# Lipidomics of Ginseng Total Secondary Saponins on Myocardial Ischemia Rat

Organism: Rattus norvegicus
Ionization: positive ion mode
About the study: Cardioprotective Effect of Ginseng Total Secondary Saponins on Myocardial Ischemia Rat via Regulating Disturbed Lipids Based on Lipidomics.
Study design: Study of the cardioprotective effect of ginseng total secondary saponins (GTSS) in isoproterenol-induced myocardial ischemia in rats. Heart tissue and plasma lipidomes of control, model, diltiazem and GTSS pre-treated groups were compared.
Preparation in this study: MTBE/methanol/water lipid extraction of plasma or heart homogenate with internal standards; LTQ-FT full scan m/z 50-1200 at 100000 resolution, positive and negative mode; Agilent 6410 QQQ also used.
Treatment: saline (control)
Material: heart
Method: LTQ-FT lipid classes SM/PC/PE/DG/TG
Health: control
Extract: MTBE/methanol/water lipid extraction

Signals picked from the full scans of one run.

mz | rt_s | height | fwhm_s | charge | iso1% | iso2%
522.259 | 431 | 1.1e4 | 5 | - | - | -
662.329 | 431 | 9.5e3 | 3 | - | - | -
478.322 | 434 | 1.3e4 | 8 | - | - | -
638.329 | 435 | 2.1e5 | 6 | 1 | 33 | 5
643.285 | 435 | 4.8e4 | 6 | 1 | 31 | -
621.303 | 435 | 4.7e4 | 5 | 1 | 34 | -
603.292 | 435 | 1.2e4 | 5 | - | - | -
570.283 | 436 | 4.8e4 | 6 | 1 | 38 | -
522.283 | 436 | 2.2e4 | 4 | - | - | -
482.324 | 438 | 1.4e4 | 5 | - | - | -
494.324 | 439 | 1.0e5 | 7 | 1 | 28 | -
546.283 | 439 | 4.8e4 | 5 | 1 | 25 | -
430.353 | 439 | 4.2e4 | 7 | 1 | 25 | -
679.511 | 439 | 2.3e4 | 22 | 1 | 39 | -
815.581 | 439 | 1.5e4 | 7 | - | - | -
516.306 | 439 | 1.4e4 | 5 | - | - | -
809.621 | 439 | 8.5e3 | 6 | - | - | -
614.330 | 443 | 3.2e4 | 6 | 1 | 27 | -
619.285 | 443 | 1.5e4 | 4 | - | - | -
597.303 | 443 | 1.3e4 | 5 | - | - | -
452.277 | 443 | 1.0e4 | 5 | - | - | -
442.353 | 443 | 1.1e4 | 6 | - | - | -
603.292 | 443 | 1.1e4 | 5 | - | - | -
644.288 | 443 | 8.3e3 | 5 | - | - | -
520.340 | 448 | 2.6e6 | 4 | 1 | 27 | 4
568.340 | 448 | 5.4e5 | 6 | 1 | 28 | -
1039.672 | 448 | 2.3e5 | 4 | 1 | 50 | -
542.321 | 448 | 8.0e4 | 6 | - | - | -
1063.673 | 449 | 1.6e5 | 6 | 1 | 57 | 20
544.322 | 451 | 3.1e4 | 7 | - | - | -
1087.673 | 452 | 1.4e5 | 4 | 1 | 54 | -
544.339 | 453 | 2.6e6 | 5 | 1 | 26 | 3
526.293 | 453 | 7.4e5 | 5 | 1 | 30 | 3
1069.626 | 453 | 2.1e5 | 5 | 1 | 54 | 17
1051.578 | 453 | 1.6e5 | 5 | 1 | 64 | -
1070.599 | 453 | 1.3e4 | 7 | - | - | -
1027.579 | 455 | 2.3e5 | 5 | 1 | 62 | -
478.293 | 455 | 1.6e5 | 6 | 1 | 30 | -
979.578 | 456 | 1.5e5 | 5 | 1 | 55 | -
502.293 | 457 | 1.2e6 | 5 | 1 | 26 | -
1003.578 | 457 | 6.0e5 | 5 | 1 | 56 | 17
568.340 | 457 | 3.5e5 | 5 | 1 | 29 | -
524.275 | 457 | 2.8e4 | 5 | - | - | -
1021.626 | 458 | 1.5e5 | 8 | 1 | 58 | 18
544.373 | 460 | 1.7e4 | 6 | - | - | -
520.316 | 460 | 1.6e4 | 7 | - | - | -
1039.672 | 461 | 9.6e4 | 5 | 1 | 61 | -
548.274 | 461 | 2.0e4 | 6 | - | - | -
544.339 | 462 | 1.8e6 | 5 | - | - | -
520.340 | 462 | 1.7e6 | 7 | 1 | 25 | 2
526.293 | 462 | 7.8e5 | 4 | 1 | 28 | -
1045.625 | 462 | 2.0e5 | 5 | 1 | 59 | 13
1063.672 | 462 | 1.4e5 | 5 | 1 | 68 | -
1051.579 | 462 | 9.6e4 | 4 | - | - | -
1069.626 | 462 | 8.3e4 | 5 | 1 | 78 | -
546.346 | 462 | 6.4e4 | 5 | - | - | -
1087.674 | 462 | 5.1e4 | 4 | - | - | -
570.355 | 464 | 1.7e5 | 6 | 1 | 31 | -
502.293 | 467 | 1.6e6 | 5 | 1 | 26 | 2
1003.578 | 467 | 6.5e5 | 4 | 1 | 59 | 19
979.578 | 467 | 2.4e5 | 5 | 1 | 54 | 13
478.293 | 467 | 1.9e5 | 6 | 1 | 24 | -
524.274 | 467 | 6.1e4 | 6 | - | - | -
1029.594 | 469 | 9.3e4 | 5 | 1 | 72 | -
528.308 | 470 | 3.5e5 | 6 | 1 | 29 | -
997.626 | 470 | 6.6e4 | 6 | 1 | 52 | -
456.368 | 470 | 4.2e4 | 8 | - | - | -
496.340 | 471 | 8.5e5 | 6 | 1 | 25 | -
1023.641 | 471 | 2.5e4 | 6 | - | - | -
518.322 | 471 | 2.5e4 | 5 | - | - | -
601.324 | 471 | 1.7e4 | 7 | - | - | -
502.314 | 472 | 3.4e4 | 6 | - | - | -
546.355 | 474 | 9.7e4 | 7 | 1 | 35 | -
560.298 | 474 | 3.2e4 | 5 | - | - | -
524.298 | 474 | 1.7e4 | 4 | - | - | -
998.553 | 474 | 1.7e4 | 6 | - | - | -
570.355 | 475 | 1.2e5 | 6 | 1 | 37 | -
514.293 | 475 | 1.2e5 | 4 | 1 | 24 | -
497.266 | 475 | 4.1e4 | 4 | - | - | -
577.325 | 475 | 3.1e4 | 5 | - | - | -
992.597 | 475 | 2.1e4 | 5 | - | - | -
950.552 | 475 | 2.6e4 | 3 | - | - | -
454.293 | 476 | 1.2e5 | 6 | 1 | 23 | -
926.552 | 476 | 4.0e4 | 4 | - | - | -
902.552 | 477 | 3.2e4 | 5 | - | - | -
981.594 | 477 | 2.4e4 | 4 | - | - | -
945.525 | 477 | 1.7e4 | 5 | - | - | -
490.293 | 478 | 1.2e5 | 7 | 1 | 24 | -
466.293 | 478 | 9.7e4 | 5 | - | - | -
473.266 | 478 | 4.2e4 | 6 | - | - | -
449.266 | 478 | 4.2e4 | 6 | - | - | -
976.567 | 478 | 3.5e4 | 5 | - | - | -
1000.567 | 478 | 2.9e4 | 5 | 1 | 67 | -
921.525 | 478 | 2.1e4 | 5 | - | - | -
504.309 | 479 | 2.2e4 | 8 | - | - | -
679.512 | 479 | 1.4e4 | 11 | - | - | -
467.277 | 479 | 1.3e4 | 5 | - | - | -
485.287 | 481 | 1.1e5 | 9 | 1 | 22 | -
502.314 | 482 | 8.4e4 | 6 | 1 | 22 | -
944.598 | 482 | 7.6e4 | 5 | 1 | 47 | -
968.598 | 482 | 6.9e4 | 5 | 1 | 66 | -
496.327 | 482 | 5.2e4 | 4 | - | - | -
507.269 | 482 | 2.0e4 | 4 | - | - | -
980.620 | 483 | 1.0e5 | 5 | 1 | 34 | -
991.671 | 485 | 2.1e5 | 5 | 1 | 59 | -
1023.642 | 485 | 2.5e4 | 6 | - | - | -
496.340 | 486 | 2.0e6 | 6 | 1 | 27 | 3
1017.688 | 486 | 1.3e5 | 3 | 1 | 62 | -
518.322 | 486 | 6.9e4 | 6 | - | - | -
1006.636 | 486 | 5.3e4 | 4 | - | - | -
949.625 | 486 | 8.3e4 | 5 | - | - | -
522.343 | 486 | 3.8e4 | 8 | - | - | -
522.355 | 489 | 1.3e6 | 8 | 1 | 28 | 3
454.293 | 489 | 3.2e5 | 5 | 1 | 28 | -
528.329 | 489 | 1.6e5 | 9 | 1 | 26 | -
975.640 | 489 | 1.1e5 | 6 | 1 | 52 | -
964.589 | 489 | 8.9e4 | 6 | 1 | 55 | -
1032.651 | 489 | 4.0e4 | 5 | - | - | -
981.593 | 489 | 2.9e4 | 5 | - | - | -
907.578 | 490 | 1.4e5 | 5 | 1 | 45 | -
511.303 | 491 | 1.0e5 | 9 | 1 | 33 | -
476.275 | 491 | 2.2e4 | 6 | - | - | -
454.283 | 491 | 1.7e4 | 5 | - | - | -
933.594 | 494 | 5.2e4 | 6 | 1 | 45 | -
570.355 | 494 | 2.1e4 | 6 | - | - | -
516.308 | 494 | 1.9e4 | 4 | - | - | -
502.290 | 496 | 3.8e4 | 6 | - | - | -
529.312 | 496 | 2.0e4 | 6 | - | - | -
701.493 | 496 | 2.0e4 | 6 | - | - | -
426.358 | 496 | 1.5e4 | 6 | - | - | -
480.308 | 497 | 5.2e5 | 6 | 1 | 23 | -
959.610 | 497 | 1.4e5 | 5 | 1 | 51 | -
1007.610 | 497 | 3.1e4 | 4 | - | - | -
814.576 | 497 | 1.9e4 | 12 | - | - | -
504.308 | 497 | 1.7e4 | 7 | - | - | -
792.594 | 497 | 9.9e3 | 8 | - | - | -
1001.657 | 498 | 6.3e4 | 6 | 1 | 48 | -
522.355 | 499 | 1.2e6 | 6 | - | - | -
572.371 | 499 | 1.1e5 | 6 | 1 | 26 | -
544.337 | 499 | 5.8e4 | 6 | - | - | -
990.604 | 499 | 5.4e4 | 6 | 1 | 52 | -
524.362 | 499 | 3.7e4 | 6 | - | - | -
533.285 | 499 | 2.9e4 | 8 | - | - | -
493.292 | 499 | 2.7e4 | 5 | - | - | -
528.329 | 500 | 2.0e5 | 5 | 1 | 24 | -
511.303 | 500 | 1.5e5 | 5 | 1 | 29 | -
1032.652 | 500 | 3.5e4 | 4 | - | - | -
1043.703 | 500 | 2.4e4 | 6 | - | - | -
946.614 | 503 | 3.8e4 | 5 | - | - | -
954.583 | 506 | 2.5e4 | 5 | - | - | -
849.524 | 506 | 2.4e4 | 6 | - | - | -
480.308 | 507 | 5.4e5 | 6 | 1 | 23 | -
904.567 | 507 | 1.3e5 | 6 | 1 | 46 | -
442.293 | 507 | 1.0e5 | 6 | - | - | -
425.266 | 507 | 6.8e4 | 8 | - | - | -
1009.626 | 507 | 6.4e4 | 5 | 1 | 45 | -
548.371 | 507 | 4.9e4 | 4 | - | - | -
458.384 | 507 | 2.4e4 | 6 | - | - | -
414.358 | 507 | 2.4e4 | 7 | - | - | -
959.610 | 508 | 1.2e5 | 6 | 1 | 54 | -
502.290 | 509 | 4.4e4 | 6 | - | - | -
926.548 | 509 | 2.2e4 | 6 | - | - | -
573.374 | 509 | 1.8e4 | 4 | - | - | -
403.232 | 509 | 4.2e4 | 6 | 1 | 27 | -
827.438 | 510 | 1.3e4 | 5 | - | - | -
425.214 | 511 | 1.3e4 | 10 | - | - | -
530.324 | 513 | 3.5e5 | 5 | 1 | 30 | -
552.306 | 513 | 3.7e4 | 5 | - | - | -
484.400 | 513 | 2.0e4 | 14 | 1 | 45 | -
1059.642 | 514 | 1.7e4 | 5 | - | - | -
510.355 | 517 | 9.1e4 | 8 | 1 | 31 | -
548.371 | 518 | 3.2e4 | 5 | - | - | -
440.373 | 519 | 3.4e4 | 8 | 1 | 29 | -
468.308 | 523 | 1.8e5 | 4 | 1 | 25 | -
451.282 | 523 | 8.0e4 | 5 | 1 | 20 | -
644.207 | 523 | 7.3e4 | 16 | 1 | 39 | 9
704.264 | 523 | 5.4e4 | 9 | 1 | 47 | -
473.264 | 523 | 3.4e4 | 5 | - | - | -
712.245 | 523 | 3.3e4 | 5 | 1 | 27 | -
918.583 | 523 | 2.5e4 | 5 | - | - | -
508.376 | 523 | 1.2e4 | 5 | - | - | -
679.511 | 524 | 3.1e4 | 16 | - | - | -
506.324 | 524 | 2.1e4 | 5 | - | - | -
792.595 | 524 | 1.7e4 | 35 | - | - | -
696.537 | 524 | 9.5e3 | 18 | - | - | -
685.233 | 524 | 8.2e3 | 27 | - | - | -
583.324 | 527 | 3.5e4 | 5 | - | - | -
618.361 | 528 | 1.2e5 | 6 | 1 | 27 | -
601.334 | 528 | 8.9e4 | 6 | 1 | 24 | -
623.316 | 528 | 4.9e4 | 6 | - | - | -
712.195 | 528 | 3.4e4 | 8 | 1 | 42 | -
518.324 | 529 | 2.4e4 | 6 | - | - | -
815.581 | 529 | 1.3e4 | 10 | - | - | -
556.339 | 529 | 1.0e4 | 9 | - | - | -
680.515 | 529 | 1.0e4 | 4 | - | - | -
548.296 | 534 | 1.1e4 | 7 | - | - | -
524.371 | 535 | 4.6e5 | 4 | 1 | 26 | -
526.314 | 535 | 7.4e4 | 9 | 1 | 28 | -
546.353 | 535 | 4.4e4 | 5 | - | - | -
814.577 | 535 | 3.0e4 | 18 | - | - | -
701.493 | 535 | 3.0e4 | 11 | 1 | 34 | -
428.373 | 535 | 1.4e4 | 11 | - | - | -
425.215 | 535 | 1.1e4 | 11 | - | - | -
482.324 | 542 | 1.6e5 | 6 | 1 | 22 | -
504.306 | 542 | 3.1e4 | 6 | 1 | 27 | -
524.357 | 546 | 4.4e4 | 8 | - | - | -
1069.718 | 547 | 2.0e4 | 5 | - | - | -
1047.735 | 549 | 1.9e5 | 7 | 1 | 58 | -
524.371 | 550 | 3.3e6 | 4 | 1 | 25 | 3
546.353 | 550 | 2.3e5 | 8 | 1 | 28 | -
1005.688 | 550 | 2.2e5 | 5 | 1 | 44 | 15
525.361 | 550 | 1.7e4 | 7 | - | - | -
505.309 | 552 | 2.0e4 | 9 | - | - | -
963.641 | 553 | 3.8e5 | 6 | 1 | 48 | 14
985.622 | 553 | 3.3e4 | 6 | 1 | 46 | -
482.324 | 556 | 1.2e6 | 7 | 1 | 23 | -
504.306 | 556 | 1.0e5 | 10 | - | - | -
550.387 | 559 | 4.0e4 | 4 | 1 | 25 | -
509.264 | 559 | 3.4e4 | 6 | - | - | -
814.577 | 559 | 2.7e4 | 13 | - | - | -
712.194 | 559 | 1.5e4 | 8 | - | - | -
487.282 | 559 | 1.5e4 | 6 | - | - | -
466.389 | 559 | 1.1e4 | 9 | - | - | -
702.496 | 559 | 1.0e4 | 8 | - | - | -
442.389 | 562 | 5.4e4 | 7 | 1 | 23 | -
701.493 | 562 | 3.0e4 | 8 | - | - | -
486.415 | 562 | 1.4e4 | 14 | - | - | -
403.233 | 562 | 1.2e4 | 8 | - | - | -
815.580 | 562 | 1.1e4 | 8 | - | - | -
696.538 | 562 | 9.1e3 | 6 | - | - | -
508.340 | 565 | 3.0e4 | 6 | - | - | -
934.614 | 565 | 1.6e4 | 5 | - | - | -
470.324 | 566 | 2.9e5 | 6 | 1 | 22 | -
453.297 | 566 | 1.9e5 | 8 | 1 | 24 | -
905.587 | 566 | 1.6e5 | 6 | 1 | 49 | 14
475.279 | 566 | 6.7e4 | 6 | - | - | -
927.569 | 566 | 5.7e4 | 6 | 1 | 48 | -
922.614 | 566 | 5.5e4 | 5 | 1 | 45 | -
435.287 | 566 | 3.9e4 | 7 | - | - | -
463.282 | 566 | 1.7e4 | 9 | - | - | -
793.599 | 566 | 1.0e4 | 19 | - | - | -
468.405 | 572 | 2.4e4 | 10 | 1 | 43 | -
792.595 | 572 | 1.9e4 | 26 | - | - | -
696.537 | 572 | 1.1e4 | 7 | - | - | -
680.515 | 573 | 1.4e4 | 7 | - | - | -
809.622 | 573 | 1.0e4 | 33 | - | - | -
403.233 | 573 | 9.2e3 | 17 | - | - | -
686.573 | 575 | 4.9e4 | 6 | 1 | 32 | -
691.528 | 575 | 1.9e4 | 6 | 1 | 49 | -
538.387 | 578 | 4.7e4 | 7 | 1 | 24 | -
712.195 | 579 | 8.9e3 | 6 | - | - | -
496.340 | 581 | 3.3e4 | 8 | 1 | 30 | -
712.245 | 581 | 1.1e4 | 10 | 1 | 31 | -
518.322 | 581 | 7.8e3 | 7 | - | - | -
494.420 | 585 | 1.6e4 | 8 | - | - | -
737.607 | 588 | 8.2e3 | 6 | - | - | -
738.603 | 589 | 3.9e4 | 5 | 1 | 53 | -
743.559 | 589 | 1.9e4 | 5 | - | - | -
461.264 | 592 | 2.4e4 | 7 | - | - | -
439.282 | 592 | 2.1e4 | 7 | - | - | -
591.296 | 592 | 1.1e4 | 5 | - | - | -
468.405 | 599 | 8.4e3 | 10 | - | - | -
654.331 | 602 | 3.1e4 | 5 | 1 | 44 | -
482.324 | 602 | 1.1e4 | 9 | - | - | -
552.402 | 603 | 2.2e4 | 6 | - | - | -
439.133 | 603 | 1.8e4 | 5 | - | - | -
510.355 | 609 | 2.2e4 | 6 | 1 | 26 | -
470.420 | 613 | 2.5e4 | 11 | 1 | 30 | -
496.436 | 619 | 1.5e4 | 13 | - | - | -
425.215 | 623 | 1.0e4 | 18 | - | - | -
712.245 | 624 | 1.4e4 | 27 | - | - | -
701.493 | 625 | 1.4e5 | 13 | 1 | 37 | 6
704.265 | 625 | 2.0e4 | 12 | - | - | -
814.577 | 626 | 1.3e5 | 9 | 1 | 47 | 11
644.207 | 626 | 2.9e4 | 32 | 1 | 31 | -
927.661 | 626 | 1.9e4 | 8 | 1 | 68 | -
524.371 | 626 | 1.4e4 | 9 | - | - | -
603.269 | 626 | 1.2e4 | 8 | - | - | -
793.598 | 626 | 1.1e4 | 8 | - | - | -
566.418 | 628 | 2.6e4 | 6 | - | - | -
696.537 | 628 | 1.2e4 | 11 | 1 | 57 | -
482.324 | 628 | 1.1e4 | 10 | - | - | -
705.268 | 628 | 9.9e3 | 10 | - | - | -
535.350 | 635 | 1.6e4 | 7 | - | - | -
717.457 | 636 | 1.6e5 | 5 | 1 | 40 | 10
449.303 | 636 | 3.0e4 | 5 | - | - | -
467.313 | 638 | 1.7e5 | 7 | 1 | 24 | -
489.295 | 638 | 1.2e5 | 8 | 1 | 24 | -
484.340 | 638 | 7.4e4 | 7 | 1 | 29 | -
738.387 | 638 | 2.6e4 | 6 | - | - | -
505.269 | 638 | 1.3e4 | 6 | - | - | -
484.436 | 638 | 1.2e4 | 13 | - | - | -
510.452 | 641 | 1.2e4 | 10 | - | - | -
705.268 | 641 | 8.1e3 | 13 | - | - | -
403.232 | 642 | 3.1e4 | 23 | 1 | 24 | -
482.284 | 646 | 1.1e4 | 4 | - | - | -
580.433 | 647 | 9.9e3 | 6 | - | - | -
559.418 | 649 | 9.6e3 | 4 | - | - | -
545.402 | 649 | 8.3e3 | 8 | - | - | -
447.344 | 650 | 1.7e4 | 9 | - | - | -
712.244 | 650 | 8.1e3 | 8 | - | - | -
442.389 | 651 | 5.8e4 | 9 | 1 | 28 | -
815.580 | 651 | 4.6e4 | 14 | 1 | 27 | -
463.318 | 651 | 1.1e4 | 5 | - | - | -
679.511 | 655 | 6.9e4 | 15 | 1 | 45 | -
792.595 | 655 | 5.2e4 | 12 | 1 | 49 | -
947.501 | 655 | 3.3e4 | 14 | 1 | 53 | -
498.452 | 655 | 1.8e4 | 15 | - | - | -
809.622 | 656 | 2.2e4 | 11 | 1 | 53 | -
928.664 | 656 | 1.2e4 | 10 | - | - | -
942.546 | 659 | 2.8e5 | 12 | 1 | 52 | 14
925.520 | 659 | 1.6e5 | 12 | 1 | 49 | 14
696.537 | 659 | 2.0e4 | 12 | - | - | -
927.661 | 659 | 2.0e4 | 12 | - | - | -
907.509 | 659 | 1.9e4 | 12 | - | - | -
447.344 | 659 | 1.2e4 | 5 | - | - | -
477.394 | 660 | 2.3e4 | 9 | - | - | -
495.405 | 661 | 2.4e4 | 8 | - | - | -
496.408 | 661 | 1.3e4 | 7 | - | - | -
803.543 | 662 | 2.7e5 | 8 | 1 | 47 | 16
524.467 | 662 | 1.9e4 | 11 | - | - | -
429.240 | 663 | 8.5e4 | 8 | 1 | 25 | -
819.517 | 663 | 4.8e4 | 6 | 1 | 48 | -
454.293 | 663 | 4.2e4 | 5 | 1 | 36 | -
517.387 | 663 | 1.6e4 | 6 | - | - | -
798.587 | 664 | 1.3e5 | 8 | 1 | 57 | -
456.369 | 664 | 8.9e3 | 8 | - | - | -
413.266 | 665 | 1.4e5 | 9 | 1 | 25 | -
675.676 | 665 | 7.5e4 | 4 | 1 | 41 | -
425.215 | 665 | 1.7e4 | 15 | - | - | -
403.233 | 666 | 3.6e4 | 7 | - | - | -
644.208 | 666 | 1.8e4 | 7 | - | - | -
981.542 | 666 | 1.4e4 | 5 | - | - | -
403.233 | 673 | 3.5e4 | 6 | - | - | -
512.467 | 673 | 2.2e4 | 11 | 1 | 38 | -
717.467 | 673 | 1.0e4 | 7 | - | - | -
463.378 | 674 | 1.1e5 | 5 | 1 | 28 | -
814.577 | 674 | 9.0e4 | 5 | - | - | -
880.510 | 674 | 4.4e4 | 6 | 1 | 67 | -
944.563 | 674 | 4.0e4 | 6 | 1 | 51 | -
927.536 | 674 | 2.7e4 | 5 | - | - | -
863.483 | 674 | 2.0e4 | 6 | - | - | -
704.265 | 674 | 1.7e4 | 5 | 1 | 56 | -
485.360 | 674 | 1.6e4 | 5 | - | - | -
927.661 | 679 | 1.5e4 | 13 | - | - | -
942.546 | 680 | 2.8e5 | 6 | 1 | 48 | -
925.520 | 680 | 1.5e5 | 5 | 1 | 49 | -
947.501 | 680 | 3.3e4 | 6 | - | - | -
792.595 | 682 | 5.1e4 | 8 | - | - | -
856.510 | 682 | 1.9e4 | 6 | - | - | -
809.622 | 683 | 3.0e4 | 6 | 1 | 64 | -
882.524 | 685 | 8.9e5 | 16 | 1 | 46 | 13
865.498 | 685 | 5.2e5 | 16 | 1 | 45 | 12
888.484 | 685 | 4.0e4 | 15 | - | - | -
600.506 | 685 | 2.3e4 | 17 | - | - | -
887.480 | 688 | 8.4e4 | 17 | - | - | -
599.503 | 689 | 6.1e4 | 16 | - | - | -
885.534 | 689 | 2.6e4 | 9 | - | - | -
441.262 | 689 | 2.0e4 | 6 | - | - | -
882.567 | 693 | 1.0e4 | 11 | - | - | -
883.491 | 694 | 1.2e4 | 17 | - | - | -
801.552 | 695 | 1.3e5 | 5 | 1 | 48 | -
419.316 | 695 | 6.7e4 | 5 | 1 | 36 | -
809.622 | 695 | 2.5e4 | 12 | - | - | -
865.463 | 695 | 1.5e4 | 16 | - | - | -
792.595 | 696 | 5.7e4 | 15 | - | - | -
612.447 | 696 | 2.8e4 | 5 | - | - | -
909.462 | 696 | 1.5e4 | 10 | - | - | -
891.515 | 698 | 1.7e4 | 5 | - | - | -
868.509 | 699 | 5.0e4 | 8 | 1 | 40 | -
851.482 | 699 | 2.1e4 | 7 | 1 | 62 | -
836.543 | 699 | 1.9e4 | 4 | - | - | -
908.542 | 699 | 1.7e4 | 7 | - | - | -
696.537 | 701 | 2.4e4 | 12 | - | - | -
403.233 | 701 | 2.1e4 | 5 | - | - | -
679.511 | 703 | 9.3e4 | 11 | 1 | 42 | -
793.599 | 703 | 2.6e4 | 11 | - | - | -
878.569 | 704 | 3.3e5 | 5 | 1 | 64 | -
675.543 | 704 | 1.7e5 | 5 | 1 | 40 | -
828.553 | 704 | 6.4e4 | 12 | 1 | 57 | -
810.622 | 704 | 2.4e4 | 6 | - | - | -
786.506 | 705 | 8.8e4 | 5 | - | - | -
804.475 | 705 | 1.4e4 | 8 | - | - | -
865.498 | 706 | 2.3e5 | 5 | 1 | 61 | -
887.480 | 706 | 2.2e5 | 5 | 1 | 50 | 29
804.553 | 707 | 2.1e6 | 5 | 1 | 46 | 14
778.538 | 707 | 3.6e5 | 5 | 1 | 47 | -
826.535 | 707 | 2.3e5 | 5 | 1 | 49 | -
814.577 | 707 | 1.5e5 | 10 | 1 | 44 | -
701.493 | 707 | 1.5e5 | 10 | 1 | 20 | -
754.538 | 707 | 1.2e5 | 6 | 1 | 58 | -
402.276 | 707 | 3.8e4 | 5 | - | - | -
927.661 | 707 | 2.8e4 | 11 | - | - | -
701.559 | 708 | 1.1e6 | 4 | 1 | 37 | 10
780.553 | 708 | 9.5e5 | 5 | 1 | 48 | 11
802.535 | 708 | 8.1e4 | 3 | 1 | 39 | 48
804.806 | 708 | 1.6e4 | 5 | - | - | -
719.514 | 711 | 7.8e4 | 4 | - | - | -
884.541 | 711 | 6.7e4 | 8 | 1 | 52 | -
854.568 | 711 | 8.2e5 | 5 | 1 | 57 | 16
